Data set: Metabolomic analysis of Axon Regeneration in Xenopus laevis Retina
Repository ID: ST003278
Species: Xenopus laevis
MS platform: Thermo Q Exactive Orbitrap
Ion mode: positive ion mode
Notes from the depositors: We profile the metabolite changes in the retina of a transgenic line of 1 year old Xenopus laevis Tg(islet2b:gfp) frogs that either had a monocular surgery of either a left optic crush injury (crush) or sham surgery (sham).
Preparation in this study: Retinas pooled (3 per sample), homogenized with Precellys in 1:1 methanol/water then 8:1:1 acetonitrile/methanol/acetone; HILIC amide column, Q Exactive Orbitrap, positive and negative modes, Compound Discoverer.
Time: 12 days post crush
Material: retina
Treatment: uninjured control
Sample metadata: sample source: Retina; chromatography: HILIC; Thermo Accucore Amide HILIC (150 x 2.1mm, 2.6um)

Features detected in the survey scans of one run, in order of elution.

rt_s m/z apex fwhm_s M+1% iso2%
153 280.2996 2.4e5 10 - -
153 336.2428 2.4e5 5 - -
153 280.1906 2.4e5 5 - -
153 140.0681 2.4e5 4 - -
153 242.2475 2.3e5 5 - -
153 276.2686 2.3e5 5 - -
153 590.4257 2.2e5 5 - -
153 430.2428 2.2e5 5 - -
153 391.1930 2.2e5 5 - -
153 428.3365 2.2e5 5 - -
153 134.0962 2.2e5 9 - -
153 399.2500 2.2e5 5 - -
153 378.1975 2.2e5 5 - -
153 443.3338 2.1e5 6 - -
153 498.3991 2.1e5 10 - -
153 186.1852 2.1e5 6 - -
153 440.4092 2.0e5 9 - -
153 286.2734 2.0e5 13 - -
153 460.2537 2.0e5 6 - -
153 542.4254 2.0e5 3 - -
153 410.3472 1.9e5 7 - -
153 570.4562 1.9e5 5 - -
153 350.1662 1.9e5 5 - -
153 126.1277 1.9e5 5 - -
153 525.2875 1.8e5 5 - -
154 348.3255 1.2e6 6 22 24
154 182.1902 1.1e6 6 - -
154 476.3058 1.1e6 5 - -
154 520.3320 7.5e5 5 27 -
154 342.2633 4.1e5 7 - -
154 608.3843 3.4e5 5 - -
154 200.2372 3.2e5 6 - -
154 489.3609 3.2e5 7 - -
154 752.5143 3.1e5 5 - -
154 372.2584 2.4e5 5 - -
155 251.1851 1.9e6 6 - -
155 102.1281 1.9e6 6 - -
155 195.1226 1.8e6 7 - -
155 240.1802 1.7e6 6 10 -
155 300.2893 1.6e6 6 26 20
